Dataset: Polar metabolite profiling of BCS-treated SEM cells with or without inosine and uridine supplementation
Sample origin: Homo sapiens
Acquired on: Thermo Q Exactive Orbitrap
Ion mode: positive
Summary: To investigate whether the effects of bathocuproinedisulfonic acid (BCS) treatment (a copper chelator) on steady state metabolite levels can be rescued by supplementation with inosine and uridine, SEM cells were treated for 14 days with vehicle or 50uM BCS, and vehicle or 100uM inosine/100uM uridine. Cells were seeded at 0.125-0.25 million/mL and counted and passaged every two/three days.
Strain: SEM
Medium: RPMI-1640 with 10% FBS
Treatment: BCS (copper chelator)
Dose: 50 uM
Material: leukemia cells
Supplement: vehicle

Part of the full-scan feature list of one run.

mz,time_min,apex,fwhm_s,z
537.192,7.46,1.2e5,29,-
290.134,7.48,4.1e5,14,-
499.216,7.48,3.8e5,12,-
294.109,7.48,3.3e5,10,-
98.984,7.48,2.6e5,14,-
565.999,7.48,2.3e5,9,-
132.072,7.48,2.1e5,10,-
276.088,7.48,1.3e5,7,-
275.095,7.48,1.3e5,12,-
170.096,7.48,1.2e5,59,-
175.148,7.48,1.1e5,32,-
292.102,7.50,7.7e5,21,-
258.221,7.50,4.9e5,21,-
176.092,7.50,3.4e5,17,-
90.091,7.50,2.3e5,35,-
430.127,7.50,2.1e5,12,-
364.123,7.50,1.3e5,56,-
258.128,7.52,4.7e5,11,-
458.122,7.52,3.0e5,14,-
146.165,7.52,2.2e5,41,-
71.073,7.52,2.1e5,5,-
293.084,7.53,8.6e5,31,-
203.055,7.53,8.0e5,20,-
259.107,7.53,7.6e5,18,-
411.121,7.53,6.8e5,10,-
132.056,7.53,5.0e5,13,-
446.159,7.53,3.3e5,8,-
394.134,7.53,3.3e5,17,-
297.134,7.53,1.7e5,120,-
364.068,7.53,1.6e5,14,-
123.092,7.53,1.5e5,65,-
442.128,7.55,6.8e5,11,-
284.106,7.55,5.1e5,21,-
133.073,7.55,4.5e5,7,-
405.209,7.55,4.0e5,16,-
721.506,7.55,3.3e5,59,1
270.148,7.55,3.0e5,25,-
178.071,7.55,2.7e5,51,-
123.044,7.55,2.7e5,10,-
441.131,7.55,2.4e5,8,-
315.069,7.55,1.5e5,22,-
265.111,7.57,6.2e5,87,-
375.091,7.57,5.8e5,21,-
226.092,7.57,4.1e5,13,-
208.082,7.57,3.5e5,17,-
361.087,7.57,3.4e5,14,-
194.102,7.57,3.1e5,60,-
444.134,7.57,3.0e5,17,-
169.050,7.57,2.7e5,8,-
131.162,7.57,2.7e5,51,-
317.047,7.57,2.6e5,42,-
306.263,7.57,2.3e5,21,-
71.073,7.57,2.0e5,8,-
295.065,7.57,1.7e5,10,-
207.061,7.57,1.6e5,20,-
74.014,7.57,1.3e5,6,-
231.047,7.59,6.5e5,22,-
312.092,7.59,5.5e5,16,-
688.113,7.59,4.2e5,13,-
221.065,7.59,3.7e5,13,-
227.055,7.59,3.7e5,15,-
86.096,7.59,3.6e5,17,-
289.041,7.59,3.1e5,14,-
265.066,7.59,2.8e5,9,-
209.044,7.59,2.6e5,6,-
142.050,7.59,2.2e5,59,-
248.040,7.59,2.2e5,10,-
456.134,7.59,2.1e5,23,-
213.094,7.59,2.0e5,17,-
213.039,7.59,1.4e5,7,-
333.569,7.61,7.2e5,9,-
268.102,7.61,4.6e5,25,-
157.013,7.61,3.7e5,15,-
79.228,7.61,2.9e5,11,-
79.007,7.61,2.7e5,8,-
79.450,7.61,2.4e5,9,-
147.065,7.61,2.2e5,14,-
262.063,7.61,2.1e5,11,-
95.060,7.61,2.0e5,36,-
209.154,7.61,1.9e5,84,-
168.069,7.61,1.7e5,13,-
343.005,7.61,1.7e5,10,-
84.044,7.63,8.0e5,15,-
143.034,7.63,7.4e5,20,-
215.066,7.63,7.2e5,15,-
236.076,7.63,4.7e5,14,-
181.037,7.63,4.6e5,17,-
233.065,7.63,4.6e5,17,-
191.055,7.63,4.3e5,14,-
605.062,7.63,3.7e5,16,-
356.071,7.63,3.5e5,17,-
371.041,7.63,3.5e5,26,-
125.023,7.63,3.5e5,18,-
286.113,7.63,3.5e5,20,-
428.139,7.63,3.1e5,16,-
415.028,7.63,2.5e5,16,-
150.027,7.63,2.4e5,98,-
398.129,7.63,2.4e5,22,-
228.050,7.63,2.4e5,16,-
139.039,7.63,2.3e5,14,-
400.144,7.63,2.3e5,22,-
397.044,7.63,2.2e5,15,-
151.039,7.63,2.1e5,16,-
198.149,7.63,2.1e5,103,-
172.133,7.63,2.0e5,109,-
339.047,7.63,1.9e5,6,-
251.095,7.63,1.8e5,62,-
193.159,7.63,1.7e5,29,-
415.084,7.65,6.0e5,14,-
173.044,7.65,5.8e5,16,-
132.081,7.65,5.5e5,7,-
276.195,7.65,5.1e5,101,-
432.143,7.65,5.0e5,14,-
721.054,7.65,4.7e5,15,-
198.097,7.65,4.7e5,11,-
309.129,7.65,4.6e5,15,-
173.056,7.65,4.6e5,24,-
297.057,7.65,4.4e5,15,-
662.060,7.65,4.3e5,13,-
433.095,7.65,3.8e5,31,-
609.056,7.65,3.5e5,9,-
227.183,7.65,3.4e5,104,-
308.069,7.65,3.3e5,11,-
335.091,7.65,3.3e5,22,-
156.077,7.65,3.1e5,29,-
551.062,7.65,2.9e5,7,-
505.048,7.65,2.9e5,15,-
411.077,7.65,2.8e5,28,-
167.045,7.65,2.5e5,21,-
185.045,7.65,2.3e5,20,-
251.076,7.65,2.3e5,20,-
306.099,7.65,2.1e5,15,-
311.108,7.65,2.1e5,23,-
304.113,7.65,1.7e5,8,-
132.105,7.67,8.1e5,15,-
283.049,7.67,8.0e5,16,-
288.055,7.67,7.2e5,10,-
197.044,7.67,5.5e5,16,-
660.063,7.67,5.3e5,15,-
128.034,7.67,5.2e5,23,-
239.139,7.67,4.6e5,72,-
204.044,7.67,4.5e5,26,-
79.229,7.67,3.8e5,8,-
363.032,7.67,3.8e5,21,-
552.059,7.67,3.8e5,9,-
405.100,7.67,3.4e5,47,-
416.139,7.67,3.3e5,10,-
320.066,7.67,3.3e5,16,-
233.027,7.67,3.0e5,17,-
556.053,7.67,3.0e5,9,-
131.034,7.67,2.9e5,16,-
127.039,7.67,2.7e5,15,-
366.139,7.67,2.6e5,26,-
426.124,7.67,2.6e5,21,-
550.063,7.67,2.3e5,11,-
132.050,7.67,2.3e5,18,-
380.118,7.67,2.3e5,29,-
167.034,7.67,2.2e5,25,-
132.116,7.67,2.1e5,16,-
217.071,7.67,2.0e5,15,-
447.051,7.67,2.0e5,9,-
135.044,7.67,1.9e5,7,-
155.045,7.67,1.9e5,13,-
403.084,7.67,1.8e5,89,-
208.170,7.67,1.7e5,109,-
118.013,7.67,1.5e5,11,-
199.060,7.69,8.5e5,10,-
287.043,7.69,8.2e5,16,-
141.018,7.69,7.2e5,11,-
144.029,7.69,6.4e5,22,-
389.056,7.69,6.2e5,16,-
85.028,7.69,5.8e5,13,-
95.013,7.69,5.3e5,8,-
113.023,7.69,5.1e5,9,-
253.092,7.69,4.3e5,16,-
409.077,7.69,4.2e5,26,-
124.073,7.69,4.1e5,21,-
554.055,7.69,4.0e5,13,-
215.055,7.69,4.0e5,17,-
185.056,7.69,3.9e5,17,-
553.059,7.69,3.9e5,10,-
336.326,7.69,3.8e5,97,-
607.058,7.69,3.8e5,9,-
155.034,7.69,3.7e5,14,-
219.047,7.69,3.6e5,11,-
218.066,7.69,3.5e5,21,-
190.071,7.69,3.3e5,20,-
180.087,7.69,3.2e5,18,-
170.117,7.69,3.1e5,40,-
162.040,7.69,2.6e5,22,-
656.068,7.69,2.6e5,13,-
230.046,7.69,2.6e5,14,-
603.066,7.69,2.5e5,14,-
228.108,7.69,2.5e5,7,-
233.046,7.69,2.4e5,54,-
256.103,7.69,2.3e5,15,-
299.108,7.69,1.9e5,10,-
201.039,7.69,1.9e5,17,-
225.039,7.69,1.7e5,13,-
243.050,7.71,8.0e5,15,-
251.124,7.71,7.9e5,20,-
395.047,7.71,7.0e5,17,-
495.062,7.71,5.7e5,16,-
658.066,7.71,4.9e5,16,-
196.064,7.71,4.6e5,15,-
97.028,7.71,3.8e5,13,-
344.040,7.71,3.6e5,15,-
373.054,7.71,3.1e5,18,-
298.113,7.71,3.0e5,17,-
181.049,7.71,2.8e5,14,-
219.057,7.71,2.6e5,26,-
173.201,7.71,2.6e5,43,-
430.109,7.71,2.3e5,13,-
283.078,7.71,2.3e5,23,-
245.194,7.71,2.2e5,28,-
452.044,7.71,2.2e5,15,-
293.010,7.71,2.2e5,9,-
183.029,7.71,1.9e5,15,-
345.056,7.71,1.7e5,12,-
128.143,7.71,1.7e5,16,-
230.175,7.71,1.6e5,28,-
278.087,7.73,6.8e5,52,-
111.008,7.73,6.0e5,16,-
132.072,7.73,5.1e5,14,-
358.071,7.73,4.2e5,17,-
178.123,7.73,3.8e5,29,-
542.069,7.73,3.5e5,21,-
194.085,7.73,3.2e5,35,-
194.066,7.73,3.1e5,14,-
358.115,7.73,2.2e5,8,-
396.113,7.73,2.1e5,15,-
214.071,7.73,2.0e5,21,-
144.065,7.73,2.0e5,15,-
264.071,7.73,1.7e5,15,-
204.087,7.73,1.5e5,9,-
249.060,7.73,1.5e5,11,-
191.066,7.75,7.5e5,64,-
72.081,7.75,6.9e5,17,-
386.129,7.75,5.3e5,13,-
275.075,7.75,4.5e5,18,-
164.092,7.75,4.2e5,20,-
335.037,7.75,4.0e5,14,-
368.099,7.75,4.0e5,15,-
370.052,7.75,2.4e5,13,-
561.095,7.75,2.3e5,9,-
248.017,7.75,2.2e5,35,-
238.092,7.75,2.1e5,22,-
172.153,7.75,2.1e5,186,-
227.102,7.75,2.0e5,10,-
368.118,7.75,1.9e5,9,-
559.158,7.75,1.7e5,8,-
759.570,7.75,1.5e5,9,-
401.069,7.75,1.5e5,14,-
249.108,7.76,7.6e5,15,-
414.123,7.76,5.4e5,18,-
337.094,7.76,4.7e5,26,-
188.176,7.76,3.4e5,35,-
454.119,7.76,2.8e5,14,-
431.079,7.76,2.4e5,23,-
285.105,7.76,2.2e5,12,-
426.047,7.76,2.1e5,12,-
352.123,7.76,2.1e5,9,-
277.199,7.76,1.6e5,15,-
784.582,7.76,1.5e5,8,-
73.789,7.76,1.3e5,18,-
158.154,7.78,4.7e5,24,-
234.077,7.78,3.3e5,58,-
297.092,7.78,3.0e5,9,-
517.121,7.78,2.3e5,9,-
347.097,7.78,1.1e5,12,-
171.055,7.80,1.7e5,9,-
123.092,7.80,1.5e5,22,-
245.113,7.80,1.4e5,7,-
333.107,7.80,1.2e5,8,-
102.128,7.82,4.3e5,15,-
321.079,7.82,2.8e5,15,-
178.159,7.82,2.2e5,105,-
192.040,7.82,1.7e5,12,-
248.035,7.84,7.4e5,15,-
374.130,7.84,5.7e5,9,-
228.111,7.84,3.9e5,15,-
102.091,7.84,1.8e5,32,-
377.202,7.84,1.5e5,9,-
233.113,7.84,9.6e4,10,-
154.100,7.86,4.3e5,16,-
459.074,7.86,3.9e5,17,-
339.108,7.86,3.1e5,10,-
270.102,7.88,2.0e5,31,-
190.050,7.88,1.4e5,17,-
151.097,7.88,1.3e5,24,-
463.088,7.90,4.9e5,14,-
234.061,7.90,2.3e5,23,-
358.367,7.90,1.5e5,12,-
158.097,7.90,1.4e5,16,-
314.146,7.90,1.2e5,17,-
71.939,7.90,1.1e5,10,-
438.220,7.90,1.0e5,10,-
213.160,7.90,8.9e4,9,-
419.081,7.92,5.1e5,46,-
251.185,7.92,1.9e5,38,-
131.162,7.92,1.4e5,17,-
396.394,7.92,1.3e5,5,-
428.384,7.92,1.3e5,10,-
462.092,7.92,1.3e5,10,-
433.331,7.92,9.7e4,9,-
477.369,7.92,6.7e4,6,-
123.055,7.94,8.3e5,24,-
686.097,7.94,3.9e5,17,-
229.118,7.94,2.9e5,23,-
114.091,7.94,2.6e5,117,-
445.382,7.94,1.6e5,16,-
152.047,7.94,1.4e5,20,-
142.123,7.94,1.1e5,7,-
202.180,7.94,1.0e5,10,-
400.305,7.94,9.2e4,7,-
138.091,7.94,8.4e4,9,-
73.901,7.94,6.6e4,6,-
136.112,7.96,3.6e5,103,-
73.790,7.96,3.0e5,15,-
444.331,7.96,1.4e5,34,-
295.211,7.96,1.3e5,15,-
583.161,7.96,1.2e5,6,-
518.257,7.96,1.0e5,9,-
461.358,7.98,7.9e5,15,1
147.124,7.98,4.0e5,6,-
106.086,7.98,3.4e5,38,-
298.039,7.98,3.3e5,15,-
316.126,7.98,2.2e5,6,-
151.048,7.98,2.1e5,6,-
394.352,7.98,1.9e5,14,-
200.164,7.98,1.4e5,12,-
172.141,7.98,1.3e5,18,-
120.044,7.98,1.2e5,10,-
328.109,7.98,1.1e5,10,-
281.139,8.00,2.0e5,15,-
225.039,8.00,1.5e5,13,-
155.107,8.00,1.5e5,16,-
848.130,8.00,1.4e5,8,-
163.075,8.00,1.3e5,23,-
242.175,8.00,1.2e5,12,-
524.058,8.00,1.1e5,8,-
150.112,8.00,9.8e4,13,-
130.087,8.01,2.4e5,3,-
221.003,8.01,2.1e5,7,-
263.002,8.01,1.9e5,10,-
169.986,8.01,1.7e5,7,-
300.201,8.01,1.5e5,16,-
350.326,8.01,1.3e5,10,-
438.095,8.03,3.3e5,15,-
708.487,8.03,1.7e5,15,-
461.207,8.03,1.5e5,13,-
280.162,8.03,1.3e5,16,-
149.060,8.03,1.2e5,20,-
100.039,8.03,8.5e4,10,-
111.055,8.05,1.8e5,13,-
159.113,8.05,1.8e5,20,-
283.175,8.05,1.5e5,5,-
174.128,8.05,1.2e5,32,-
398.032,8.07,7.0e5,15,-
185.092,8.07,5.2e5,8,-
231.097,8.07,4.7e5,5,-
507.126,8.07,3.8e5,11,-
273.018,8.07,3.3e5,16,-
127.020,8.07,3.2e5,15,-
470.076,8.07,2.6e5,8,-
427.100,8.07,1.8e5,21,-
405.100,8.07,1.7e5,13,-
200.068,8.07,1.7e5,10,-
449.051,8.07,1.6e5,11,-
269.026,8.07,1.5e5,9,-
543.976,8.07,1.5e5,9,-
167.082,8.07,1.3e5,20,-
147.084,8.09,7.6e5,18,-
523.048,8.09,7.0e5,15,-
365.071,8.09,6.5e5,11,-
92.016,8.09,5.1e5,13,-
335.060,8.09,1.9e5,10,-
306.263,8.09,1.8e5,23,-
81.045,8.09,1.4e5,23,-
303.069,8.09,1.0e5,8,-
117.102,8.09,9.7e4,11,-
147.028,8.11,7.3e5,7,-
501.066,8.11,4.9e5,11,-
127.021,8.11,3.7e5,14,-
147.086,8.11,3.7e5,20,-
360.149,8.11,3.3e5,18,-
376.051,8.11,3.2e5,13,-
253.032,8.11,2.5e5,9,-
409.089,8.11,2.2e5,16,-
758.080,8.11,2.2e5,23,-
147.090,8.11,1.9e5,14,-
259.092,8.11,1.9e5,16,-
190.119,8.11,1.9e5,24,-
80.049,8.11,1.8e5,22,-
258.054,8.11,1.5e5,18,-
170.096,8.11,1.5e5,34,-
420.084,8.11,1.2e5,9,-
146.980,8.13,8.3e5,25,-
220.081,8.13,6.3e5,17,-
266.087,8.13,4.6e5,24,-
